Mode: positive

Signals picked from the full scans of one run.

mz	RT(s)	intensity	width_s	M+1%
366.135	381	2.7e3	9	-
255.942	382	1.1e4	5	-
435.810	382	4.0e3	3	-
555.294	382	2.9e3	4	37
488.583	382	9.5e3	2	-
509.285	382	9.2e3	2	26
437.199	382	7.7e3	5	-
493.541	382	3.8e3	2	-
315.181	382	5.5e3	4	17
255.140	382	4.7e3	4	30
229.139	382	4.5e3	8	-
546.363	382	2.6e3	3	-
124.960	382	2.4e3	2	-
405.466	383	7.8e3	2	-
465.261	383	7.5e3	3	27
449.502	383	5.9e3	2	-
354.283	383	3.5e3	30	-
121.064	383	3.3e3	4	-
271.154	383	1.1e4	4	20
384.307	383	1.0e4	4	25
356.279	383	6.8e3	4	21
377.208	383	4.8e3	4	26
227.127	383	3.5e3	4	-
184.002	383	1.1e4	41	-
547.236	383	4.6e3	5	-
337.271	384	5.7e3	5	21
231.907	384	4.8e3	4	-
463.261	384	4.3e3	4	-
507.292	384	2.3e3	6	-
278.027	384	2.3e3	7	-
255.945	384	1.0e4	18	-
531.267	384	3.9e3	5	28
303.232	384	3.2e3	3	-
236.999	384	3.9e3	2	-
124.960	385	2.6e3	2	-
126.989	385	3.6e3	6	-
261.130	385	3.0e3	5	-
284.330	386	1.1e4	3	19
475.412	386	3.2e3	3	-
581.250	386	3.2e3	2	-
251.645	387	7.2e3	2	-
301.607	387	4.6e3	3	31
536.229	387	4.3e3	3	37
586.241	387	3.0e3	3	-
287.609	387	2.5e3	3	-
587.159	387	2.3e3	3	-
564.263	387	2.3e3	2	-
498.229	387	6.9e3	3	-
457.204	387	5.2e3	3	26
278.607	387	4.2e3	3	-
308.293	387	3.9e3	3	-
268.633	387	3.7e3	3	-
372.347	387	8.6e3	3	-
236.999	387	3.6e3	4	-
520.304	388	8.9e3	3	57
322.631	388	1.4e4	3	32
478.276	388	7.6e3	2	41
400.304	388	5.7e3	16	-
177.955	388	4.3e3	6	-
497.248	388	3.6e3	3	38
783.566	388	2.3e3	5	-
272.666	388	1.2e4	3	43
560.310	388	1.2e4	3	26
522.767	388	1.1e4	2	-
289.658	388	9.5e3	3	-
485.266	388	9.0e3	2	24
623.297	388	8.8e3	3	26
629.314	388	8.7e3	2	28
426.355	388	7.7e3	2	-
541.328	388	6.5e3	3	74
544.576	388	4.2e3	2	-
441.315	388	3.6e3	3	-
266.284	389	1.2e4	3	-
504.344	389	1.2e4	3	27
438.674	389	1.1e4	2	-
485.260	389	9.2e3	3	23
456.217	389	8.8e3	3	-
257.598	389	6.4e3	3	-
314.641	389	5.8e3	4	40
417.235	389	4.4e3	3	-
239.636	389	4.3e3	4	-
420.285	389	4.1e3	4	-
590.327	389	3.8e3	3	40
331.125	389	3.7e3	4	-
451.211	389	3.7e3	3	-
251.152	389	3.2e3	3	-
331.629	389	2.9e3	3	-
230.635	389	2.7e3	2	-
290.165	389	2.6e3	3	-
507.286	389	2.4e3	3	-
290.637	389	2.3e3	3	-
510.284	389	2.3e3	3	-
474.228	389	7.0e3	4	-
457.272	389	6.4e3	1	52
506.273	389	4.9e3	3	-
247.630	389	4.9e3	4	-
516.388	389	4.0e3	7	-
578.415	389	3.3e3	7	-
479.207	389	2.9e3	4	-
437.195	389	3.6e3	9	-
364.261	389	2.3e3	4	-
316.068	390	2.4e3	3	-
198.940	391	1.3e4	1	-
188.918	391	1.1e4	1	-
101.950	391	1.0e4	1	-
231.907	391	8.3e3	2	-
100.111	391	6.4e3	1	-
77.037	391	4.4e3	2	-
212.072	391	3.8e3	2	-
168.024	391	2.9e3	4	-
468.308	391	3.3e3	6	-
572.367	391	3.3e3	2	-
300.991	392	1.0e4	4	19
365.132	392	3.1e3	6	-
752.507	392	3.1e3	3	-
510.354	392	1.2e4	6	-
167.551	392	3.5e3	3	-
274.653	392	2.7e3	3	-
274.656	393	2.7e3	5	-
524.360	393	5.3e3	3	-
406.269	393	1.2e4	4	19
399.176	393	1.1e4	3	-
383.406	393	6.7e3	2	-
236.999	393	3.6e3	19	-
445.174	393	3.2e3	3	-
289.658	393	3.2e3	2	28
176.553	393	3.1e3	29	-
272.666	393	3.0e3	4	-
628.542	393	2.6e3	3	-
238.943	393	2.4e3	4	-
301.140	394	6.8e3	5	18
231.904	394	4.1e3	3	-
261.127	394	3.7e3	2	-
437.191	394	3.3e3	2	-
160.986	394	3.9e3	29	-
604.542	394	2.4e3	3	-
326.378	395	4.6e3	3	29
365.137	395	3.0e3	14	-
511.356	395	2.9e3	6	-
266.932	395	2.5e3	2	-
524.297	395	4.0e3	5	-
290.945	396	2.5e3	28	-
282.903	396	3.4e3	7	-
606.552	396	2.7e3	23	-
824.533	397	3.7e3	3	41
482.228	397	2.9e3	4	-
502.262	397	9.6e3	4	24
482.236	397	3.0e3	3	-
713.443	397	2.7e3	13	-
255.010	397	2.4e3	27	-
459.217	397	1.4e4	4	19
464.536	397	5.4e3	3	-
292.300	397	2.8e3	4	-
166.102	397	2.4e3	3	-
358.368	398	1.1e4	3	26
243.644	398	2.5e3	3	-
780.507	398	6.6e3	3	44
293.661	398	5.3e3	3	-
273.667	398	4.9e3	3	-
362.237	398	4.4e3	49	-
604.534	398	2.4e3	4	-
266.935	399	2.5e3	2	-
111.010	399	2.3e3	27	-
490.289	399	6.2e3	3	23
253.633	399	6.2e3	3	30
471.328	399	3.6e3	15	-
237.002	399	3.9e3	4	-
437.196	399	3.4e3	6	-
236.073	399	2.3e3	7	-
138.101	399	2.2e3	4	-
450.294	400	9.1e3	6	20
117.959	400	4.0e3	126	-
166.106	400	2.5e3	15	-
736.481	400	8.4e3	3	38
218.151	400	3.8e3	21	-
341.266	400	2.6e3	6	-
231.904	400	3.9e3	4	-
297.240	400	3.1e3	6	-
256.954	400	3.1e3	1	-
737.480	400	3.0e3	3	-
759.572	401	2.4e3	8	-
316.629	401	2.4e3	3	-
594.305	401	4.4e3	3	33
413.268	401	4.1e3	15	-
261.130	402	4.4e3	12	-
472.356	402	3.5e3	3	-
692.458	402	8.2e3	4	39
305.268	402	6.3e3	3	-
125.086	402	5.9e3	2	-
722.498	402	2.3e3	3	44
784.587	402	2.3e3	3	-
350.326	403	4.2e3	3	25
349.292	403	3.8e3	3	-
722.506	403	2.4e3	6	41
371.271	403	9.3e3	4	27
628.536	403	2.6e3	37	-
459.217	403	1.2e4	4	22
464.536	403	5.5e3	3	-
292.301	403	3.2e3	5	21
273.917	403	2.7e3	12	-
166.105	403	2.5e3	3	-
243.647	403	2.3e3	3	-
502.262	404	8.7e3	4	23
228.229	404	3.9e3	5	-
256.954	404	2.7e3	3	-
166.100	404	2.6e3	3	-
245.635	404	2.4e3	4	-
503.259	404	2.3e3	4	-
228.233	404	3.9e3	4	-
678.475	404	3.4e3	5	41
575.501	404	2.7e3	10	-
648.431	404	7.3e3	3	35
634.451	405	4.8e3	5	-
231.907	405	4.0e3	5	-
272.933	406	5.2e3	13	-
238.943	406	2.9e3	10	-
628.541	406	2.5e3	1	-
604.408	406	6.3e3	2	36
606.551	406	2.8e3	13	36
516.380	406	2.6e3	8	-
236.070	406	2.3e3	4	-
713.448	406	2.5e3	8	-
810.596	406	2.4e3	27	48
125.083	407	6.4e3	17	-
590.424	407	5.6e3	5	39
703.567	407	5.7e3	2	-
437.192	407	4.2e3	8	-
546.399	408	5.9e3	5	32
231.904	408	3.7e3	3	-
218.148	408	3.5e3	4	-
359.237	408	2.8e3	5	-
490.328	408	9.9e3	3	25
255.942	408	7.5e3	3	-
560.381	408	5.0e3	4	41
197.916	408	3.4e3	64	-
394.267	408	2.3e3	2	-
115.963	409	8.7e3	141	14
502.371	409	4.0e3	6	26
507.327	409	3.4e3	5	-
173.132	409	3.4e3	3	-
226.157	409	3.2e3	2	-
472.356	409	3.0e3	4	-
787.600	409	2.8e3	27	-
125.087	409	6.6e3	2	-
421.227	409	3.5e3	4	-
471.334	409	3.2e3	6	-
124.959	409	3.1e3	21	-
282.907	409	3.2e3	3	-
536.368	409	2.9e3	4	-
458.345	409	2.7e3	5	29
261.127	410	4.5e3	4	-
233.077	410	2.3e3	20	-
463.303	410	3.8e3	5	-
759.570	410	2.8e3	10	-
360.360	410	7.3e3	3	24
375.251	410	6.1e3	6	21
430.387	410	5.3e3	3	27
419.276	410	5.1e3	5	-
331.226	410	2.3e3	3	-
236.070	410	2.3e3	3	-
810.595	411	2.8e3	8	-
516.352	411	4.8e3	3	-
490.259	411	4.1e3	3	-
447.215	411	3.5e3	4	-
575.507	411	2.6e3	3	-
428.371	411	7.5e3	3	29
722.522	411	4.1e3	2	44
788.617	411	3.7e3	42	-
166.103	411	2.8e3	5	-
282.903	412	3.3e3	5	-
246.135	412	2.3e3	3	-
722.512	412	3.8e3	4	-
139.017	412	2.8e3	5	-
421.234	412	2.7e3	9	-
260.638	413	1.2e4	3	-
261.133	413	6.6e3	3	-
520.277	413	5.3e3	3	-
160.984	413	3.1e3	6	-
369.123	413	2.9e3	4	-
359.235	413	2.4e3	3	-
504.307	413	1.2e4	3	22
477.225	413	4.0e3	3	-
391.107	413	2.4e3	3	-
229.140	414	4.8e3	26	-
606.560	414	2.4e3	2	34
428.336	414	3.3e3	2	-
124.957	414	3.0e3	3	-
713.439	414	2.5e3	5	-
365.133	414	2.5e3	9	-
104.106	415	1.3e4	3	8
281.662	415	1.2e4	3	34
546.354	415	8.8e3	3	32
608.323	415	3.7e3	3	41
762.589	415	2.5e3	12	-
463.259	415	2.4e3	3	-
629.546	415	2.4e3	24	42
428.329	416	3.6e3	2	-
433.254	416	3.3e3	4	32
312.361	416	3.9e3	3	-
273.917	416	2.9e3	17	-
266.935	416	3.2e3	19	-
101.953	417	2.3e3	6	-
400.378	417	6.6e3	3	28
359.241	417	3.4e3	11	-
282.903	417	3.2e3	6	-
606.554	417	3.0e3	4	-
350.262	417	2.3e3	3	-
166.102	418	3.1e3	3	-
575.501	418	2.7e3	18	-
783.573	418	2.3e3	4	-
746.570	418	2.3e3	8	-
478.327	418	6.3e3	8	22
437.195	418	4.5e3	7	-
604.535	418	3.2e3	22	-
243.922	418	2.3e3	16	-
309.203	418	6.9e3	3	16
297.238	418	4.2e3	3	-
365.140	418	2.5e3	10	-
176.554	418	2.3e3	26	-
225.911	419	1.1e4	62	14
218.151	419	3.9e3	9	-
445.332	419	3.2e3	10	-
389.229	419	2.9e3	4	-
343.285	419	2.6e3	16	-
371.263	419	5.1e3	16	-
577.519	419	4.9e3	33	-
626.397	419	2.3e3	8	-
437.191	419	3.8e3	5	-
125.084	420	7.8e3	13	-
762.587	420	2.7e3	4	-
441.187	420	1.4e4	3	19
463.260	420	2.5e3	6	-
101.949	421	9.7e3	1	-
338.341	421	9.4e3	1	-
231.908	421	8.6e3	1	-
100.112	421	4.1e3	2	-
77.037	421	4.0e3	1	-
425.426	421	7.3e3	2	-
403.231	421	4.4e3	3	-
709.486	421	3.6e3	10	-
329.158	421	3.6e3	4	-
523.236	421	2.8e3	1	-
762.599	421	2.7e3	6	-
566.278	421	1.4e4	3	36
448.290	421	9.1e3	3	-
302.616	421	5.2e3	4	-
605.249	421	4.1e3	4	-
399.218	421	2.6e3	3	-
725.556	422	1.2e4	3	40
808.580	422	1.1e4	3	44
780.550	422	8.2e3	3	40
583.263	422	6.4e3	3	20
588.257	422	6.2e3	4	-
290.138	422	5.9e3	3	-
520.775	422	5.4e3	2	-
867.539	422	4.3e3	3	49
806.564	422	3.8e3	4	-
495.238	422	3.6e3	4	-
529.251	422	3.5e3	3	59
620.197	422	3.2e3	4	52
811.603	422	2.9e3	3	-
542.256	422	2.4e3	2	-
367.182	422	2.3e3	4	-
832.580	422	2.3e3	4	-
518.255	422	1.3e4	3	17
273.163	422	9.2e3	4	-
261.650	422	8.5e3	4	-
500.244	422	6.9e3	4	-
502.296	422	5.7e3	2	-
504.536	422	5.2e3	2	-
963.642	422	5.1e3	2	51
493.811	422	3.4e3	2	-
512.281	422	3.3e3	3	85
550.294	422	3.3e3	3	52
383.203	422	3.2e3	10	-
985.610	422	3.0e3	2	-
252.649	422	2.9e3	3	49
311.606	422	2.7e3	3	-
483.945	422	2.7e3	1	-
579.270	422	2.6e3	3	-
464.536	422	2.6e3	2	-
459.217	422	2.6e3	3	-
443.251	422	2.4e3	4	-
421.269	422	5.1e3	4	-
271.980	422	3.5e3	4	-
589.176	422	2.5e3	4	-
514.332	422	5.3e3	2	69
541.289	423	4.8e3	2	50
370.367	423	2.5e3	3	-
282.673	423	9.3e3	3	-
646.278	423	8.0e3	3	58
530.380	423	4.7e3	3	-
177.954	423	3.2e3	6	-
531.309	423	2.9e3	2	59
535.360	423	2.7e3	2	75
524.907	423	1.4e4	2	37
506.360	423	1.4e4	3	29
323.638	423	1.1e4	4	32
592.346	423	5.7e3	3	48
614.339	423	4.2e3	3	32
